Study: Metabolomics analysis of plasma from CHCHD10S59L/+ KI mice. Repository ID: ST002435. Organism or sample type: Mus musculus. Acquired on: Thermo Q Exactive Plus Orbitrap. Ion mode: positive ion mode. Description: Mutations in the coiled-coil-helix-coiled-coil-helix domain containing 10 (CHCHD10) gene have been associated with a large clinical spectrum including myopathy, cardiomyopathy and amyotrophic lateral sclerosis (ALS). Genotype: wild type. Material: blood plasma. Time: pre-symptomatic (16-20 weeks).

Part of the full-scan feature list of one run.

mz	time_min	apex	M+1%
413.154	2.94	4.6e5	-
217.119	2.94	4.4e5	-
151.097	2.94	3.9e5	-
342.141	2.95	7.9e5	-
74.097	2.95	1.6e6	-
83.061	2.95	1.1e6	-
275.161	2.95	8.2e5	14
155.107	2.95	7.1e5	-
342.338	2.96	1.5e6	-
372.139	2.96	8.3e5	-
416.173	2.96	7.8e5	-
158.154	2.96	6.7e5	-
336.183	2.96	6.0e5	-
150.128	2.96	5.1e5	-
70.066	2.96	4.5e5	-
423.233	2.96	3.9e5	-
443.201	2.97	7.2e5	-
292.145	2.97	3.2e5	-
755.373	2.97	9.6e5	-
400.117	2.97	6.1e5	-
211.070	2.97	4.7e5	-
207.039	2.98	1.0e6	-
116.062	2.98	5.3e5	-
379.170	2.98	4.5e5	-
757.371	2.98	4.3e5	-
435.396	2.99	7.7e5	-
389.226	2.99	6.5e5	-
206.045	2.99	5.6e5	-
419.165	2.99	4.6e5	-
224.056	2.99	3.4e5	-
209.073	2.99	1.8e6	11
359.143	2.99	1.4e6	-
115.055	2.99	1.1e6	-
226.100	2.99	7.3e5	-
756.377	2.99	5.6e5	-
258.161	2.99	4.5e5	-
393.185	2.99	3.1e5	-
142.078	3.00	9.8e5	-
151.116	3.00	5.9e5	-
141.070	3.00	5.5e5	-
414.133	3.00	1.7e6	22
74.097	3.00	1.6e6	-
361.159	3.00	1.6e6	-
419.201	3.00	1.0e6	33
117.070	3.00	7.1e5	-
111.045	3.00	5.1e5	-
140.992	3.00	3.2e5	-
546.337	3.00	7.9e5	-
155.107	3.00	5.5e5	-
473.212	3.00	5.0e5	-
501.243	3.00	4.6e5	-
388.255	3.01	1.0e6	-
136.112	3.01	6.6e5	-
459.196	3.01	4.4e5	-
477.243	3.01	1.1e6	-
261.107	3.02	3.4e5	-
430.189	3.03	1.0e6	-
238.191	3.03	6.6e5	-
417.185	3.03	4.8e5	-
401.191	3.03	4.4e5	-
172.153	3.03	3.6e5	-
362.162	3.03	4.4e5	-
72.045	3.03	4.1e5	-
174.059	3.03	3.8e5	-
214.155	3.04	1.8e6	-
128.062	3.04	1.5e6	-
461.212	3.04	4.9e5	-
164.035	3.04	3.5e5	-
171.150	3.04	2.5e6	-
115.054	3.04	2.5e6	-
348.147	3.04	1.4e6	-
238.389	3.04	8.0e5	-
104.071	3.04	4.8e5	-
237.998	3.04	1.6e6	-
228.270	3.04	8.9e5	-
116.062	3.05	1.3e6	-
125.030	3.05	4.6e5	-
128.071	3.06	1.9e6	-
67.055	3.06	6.8e5	-
128.062	3.07	2.1e6	-
116.062	3.07	1.8e6	-
143.007	3.07	8.4e5	-
153.028	3.07	1.4e6	-
239.200	3.07	1.1e6	-
144.094	3.07	7.2e5	-
154.123	3.08	1.4e6	-
240.002	3.08	1.0e6	-
114.092	3.08	8.5e5	-
137.015	3.08	8.4e5	-
166.014	3.08	5.4e5	-
59.650	3.08	5.2e5	-
153.070	3.08	1.3e6	-
237.811	3.08	1.2e6	-
59.774	3.08	9.1e5	-
116.062	3.08	2.0e6	-
74.061	3.08	9.3e5	-
373.159	3.08	7.4e5	-
109.102	3.09	5.6e5	-
154.023	3.09	1.6e6	-
191.044	3.09	1.4e6	-
138.995	3.09	9.4e5	-
390.194	3.10	2.3e6	-
182.063	3.10	1.5e6	-
291.153	3.10	1.1e6	-
238.390	3.10	1.1e6	-
238.579	3.10	1.1e6	-
281.123	3.11	1.5e6	-
167.007	3.11	1.3e6	-
86.061	3.11	9.1e5	-
59.277	3.11	7.7e5	-
237.092	3.11	1.0e6	-
154.078	3.11	9.8e5	-
114.092	3.11	7.2e5	-
59.773	3.11	6.5e5	-
103.055	3.11	5.0e5	-
165.028	3.12	2.2e6	-
167.044	3.12	8.9e5	-
130.050	3.12	7.6e5	-
194.118	3.12	1.0e6	-
445.217	3.12	1.0e6	-
190.050	3.12	9.2e5	-
160.097	3.12	8.2e5	-
141.010	3.13	1.9e6	-
116.062	3.13	1.9e6	-
237.625	3.13	7.4e5	-
168.039	3.13	1.6e6	-
237.810	3.13	1.3e6	-
282.280	3.13	1.2e6	-
478.263	3.13	7.4e5	-
129.070	3.13	1.7e6	-
480.279	3.13	7.6e5	-
151.116	3.14	7.5e5	-
238.391	3.14	9.2e5	-
101.039	3.14	6.1e5	-
143.086	3.15	9.6e5	-
128.016	3.15	2.5e6	-
209.065	3.17	7.2e5	-
282.116	3.17	7.0e5	-
128.062	3.17	2.1e6	-
304.120	3.17	1.9e6	-
83.061	3.17	1.6e6	-
61.041	3.18	1.4e6	-
321.154	3.18	1.0e6	-
114.092	3.18	9.5e5	-
239.005	3.18	7.3e5	-
112.076	3.18	7.0e5	-
136.112	3.18	8.1e5	-
194.118	3.18	5.7e5	-
333.164	3.19	6.2e5	-
116.062	3.19	1.4e6	-
164.034	3.19	7.3e5	-
131.090	3.19	5.8e5	-
391.206	3.20	1.4e6	-
532.314	3.20	7.0e5	-
373.159	3.20	6.4e5	-
778.577	3.20	5.5e5	-
444.269	3.20	4.2e5	-
104.071	3.20	3.9e5	-
307.129	3.20	2.4e6	-
238.200	3.20	1.9e6	-
240.197	3.20	6.8e5	-
391.186	3.20	6.7e5	-
237.810	3.21	5.3e5	-
430.253	3.21	5.2e5	-
115.054	3.21	1.4e6	-
375.175	3.21	8.7e5	-
308.132	3.21	5.7e5	-
114.056	3.21	3.7e5	-
531.312	3.22	1.7e6	-
74.097	3.22	1.7e6	-
478.263	3.22	9.3e5	-
307.139	3.22	8.8e5	-
124.087	3.22	4.7e5	-
263.122	3.23	2.5e6	-
515.288	3.23	4.4e5	-
790.541	3.23	3.6e5	-
487.227	3.23	1.3e6	26
496.274	3.23	7.5e5	-
60.045	3.23	7.0e5	-
559.343	3.23	5.5e5	-
505.275	3.23	5.1e5	-
766.541	3.23	4.9e5	48
392.210	3.23	4.9e5	-
748.531	3.23	4.1e5	-
187.087	3.24	1.5e6	-
768.556	3.24	5.6e5	-
391.285	3.24	4.2e5	-
405.186	3.24	2.2e6	32
363.175	3.24	2.2e6	-
514.285	3.25	1.2e6	-
435.396	3.25	6.1e5	-
778.577	3.25	4.0e5	-
447.233	3.25	3.3e5	-
407.201	3.25	1.2e6	-
498.290	3.25	7.8e5	-
431.181	3.25	4.1e5	-
256.264	3.25	3.4e5	-
256.092	3.25	5.8e5	-
516.301	3.25	5.3e5	-
223.989	3.25	3.8e5	-
377.154	3.26	2.4e6	26
362.163	3.26	6.1e5	-
253.119	3.26	5.9e5	-
419.201	3.26	3.7e5	-
254.095	3.26	1.3e6	-
364.178	3.26	6.2e5	-
223.053	3.26	4.5e5	-
223.107	3.26	3.1e5	-
461.212	3.27	9.6e5	-
367.272	3.27	9.0e5	27
230.176	3.27	5.9e5	-
154.123	3.27	4.2e5	-
139.123	3.27	3.7e5	-
155.107	3.28	6.0e5	-
149.108	3.28	5.4e5	-
403.170	3.28	6.1e5	-
120.066	3.28	4.1e5	-
279.133	3.29	1.4e6	20
150.128	3.29	5.0e5	-
224.084	3.29	8.8e5	-
342.141	3.29	1.0e6	-
480.279	3.29	9.4e5	-
534.330	3.29	5.2e5	-
242.076	3.29	3.9e5	-
473.212	3.30	4.7e5	-
361.140	3.30	6.5e5	-
549.322	3.30	4.9e5	30
214.156	3.30	4.8e5	-
408.205	3.30	3.8e5	-
258.072	3.30	3.6e5	-
151.116	3.31	6.4e5	-
189.103	3.31	4.1e5	-
312.120	3.31	3.4e5	-
205.134	3.31	1.5e6	14
256.074	3.31	1.1e6	-
61.041	3.31	1.0e6	-
516.301	3.33	7.5e5	-
325.249	3.33	6.3e5	-
351.175	3.33	4.3e5	-
487.179	3.33	2.0e6	21
402.114	3.33	1.1e6	25
446.184	3.33	5.5e5	-
532.295	3.35	5.9e5	-
445.181	3.35	2.1e6	-
174.077	3.35	7.6e5	-
415.136	3.36	8.5e5	-
401.121	3.36	7.5e5	-
204.139	3.36	5.9e5	-
511.318	3.37	4.0e5	-
679.386	3.38	3.3e5	-
416.129	3.38	1.3e6	-
304.121	3.38	8.2e5	-
245.111	3.38	3.1e5	-
466.260	3.38	1.2e6	25
221.093	3.38	4.3e5	20
477.243	3.40	6.6e5	-
204.066	3.40	3.2e5	-
434.263	3.41	4.1e5	-
431.165	3.41	6.3e5	27
416.238	3.41	5.2e5	-
471.184	3.42	7.4e5	18
240.107	3.42	3.7e5	-
393.165	3.42	9.7e5	-
293.133	3.42	3.6e5	-
113.054	3.43	4.7e5	-
432.281	3.43	5.2e5	-
242.095	3.44	1.6e6	17
228.098	3.44	5.1e5	12
322.131	3.44	3.9e5	-
352.142	3.44	4.0e5	-
455.190	3.45	1.4e6	-
61.041	3.46	9.2e5	-
188.092	3.47	3.9e5	-
321.128	3.48	2.4e6	-
351.138	3.49	1.9e6	-
309.128	3.49	1.2e6	-
105.071	3.49	3.1e5	-
349.159	3.50	5.1e5	26
493.238	3.50	4.0e5	-
238.064	3.51	5.5e5	-
72.082	3.52	5.2e5	-
200.140	3.52	5.1e5	12
293.144	3.52	3.9e5	24
157.134	3.52	3.9e5	-
405.149	3.53	5.3e5	-
375.175	3.56	7.6e5	24
379.170	3.56	6.2e5	-
764.526	3.56	4.4e5	-
138.092	3.57	1.1e6	-
253.192	3.58	4.3e5	-
285.218	3.58	3.6e5	-
419.165	3.59	1.2e6	25
389.154	3.59	7.7e5	-
421.181	3.60	6.0e5	24
126.067	3.63	1.5e6	6
415.170	3.64	3.8e5	25
498.326	3.65	3.7e5	38
386.121	3.66	6.1e5	20
393.185	3.66	9.7e5	26
61.041	3.66	9.2e5	-
311.107	3.66	7.7e5	-
543.384	3.66	4.5e5	37
330.167	3.69	2.1e6	15
61.041	3.69	8.3e5	-
420.261	3.69	5.7e5	-
434.184	3.69	5.1e5	-
375.225	3.70	1.1e6	16
431.248	3.70	4.0e5	28
221.093	3.70	3.7e5	-
433.181	3.71	1.9e6	-
177.103	3.71	7.4e5	-
378.158	3.72	2.3e6	-
324.139	3.73	5.3e5	-
61.041	3.74	9.5e5	-
363.138	3.75	1.7e6	-
331.148	3.75	1.2e6	21
201.984	3.75	8.9e5	-
205.098	3.75	5.3e5	-
151.116	3.76	4.4e5	-
86.072	3.76	3.2e5	-
83.061	3.76	1.3e6	-
115.064	3.77	1.4e6	-
533.327	3.77	9.5e5	-
516.300	3.77	5.1e5	-
480.279	3.77	4.3e5	-
462.268	3.77	4.2e5	-
405.149	3.79	9.0e5	-
278.133	3.79	7.3e5	-
151.116	3.79	5.4e5	-
379.150	3.79	4.9e5	-
275.102	3.80	5.0e5	-
151.116	3.80	5.5e5	-
614.288	3.81	6.0e5	-
114.054	3.81	5.7e5	-
170.118	3.81	7.3e5	-
114.079	3.81	4.9e5	-
462.243	3.82	1.3e6	-
613.284	3.82	1.5e6	-
162.128	3.82	6.5e5	-
155.155	3.83	1.1e6	11
61.041	3.83	9.3e5	-
341.235	3.83	2.4e6	-
291.117	3.83	1.0e6	17
152.107	3.83	6.8e5	-
274.110	3.83	1.6e6	9
435.196	3.85	9.2e5	-
177.047	3.85	4.7e5	-
83.061	3.86	1.3e6	-
205.042	3.86	5.2e5	20
61.041	3.86	7.5e5	-
163.031	3.86	3.9e5	-
409.181	3.87	5.9e5	-
463.247	3.87	4.0e5	-
217.080	3.88	2.0e6	16
144.066	3.88	1.6e6	-
235.091	3.88	1.4e6	-
61.041	3.88	8.9e5	-
349.159	3.88	7.4e5	-
401.154	3.88	6.0e5	-
407.165	3.88	4.8e5	25
489.207	3.88	4.7e5	38
433.273	3.89	5.4e5	-
151.097	3.89	3.2e5	-
549.322	3.89	3.1e5	-
114.092	3.89	7.0e5	-
498.290	3.90	4.6e5	41
432.269	3.91	2.1e6	-
217.119	3.92	9.6e5	10
365.154	3.92	6.2e5	-
335.143	3.92	7.0e5	-
306.128	3.94	3.3e5	-
312.201	3.95	1.1e6	-
61.041	3.95	8.5e5	-
72.082	3.95	4.9e5	-
185.071	3.97	4.2e5	-
202.098	3.98	7.9e5	-
476.308	3.98	5.3e5	21
465.207	3.98	3.4e5	28
477.255	4.00	3.5e5	30
114.067	4.01	9.3e5	-
463.192	4.01	3.1e5	-
173.093	4.03	3.5e5	-
184.064	4.05	7.7e5	-
151.116	4.05	6.2e5	-
239.176	4.06	1.7e6	-
448.244	4.07	2.2e6	34
402.214	4.08	9.4e5	26
61.041	4.08	8.7e5	-
533.327	4.08	5.7e5	32
480.279	4.08	3.1e5	-
74.061	4.09	7.2e5	-
361.139	4.10	6.2e5	-
361.150	4.10	3.7e5	-
175.072	4.11	4.0e5	-
448.256	4.12	9.3e5	-
379.216	4.13	3.4e5	-
72.082	4.14	5.6e5	-
258.171	4.16	1.3e6	-
86.061	4.16	7.2e5	-
271.202	4.16	3.7e5	-
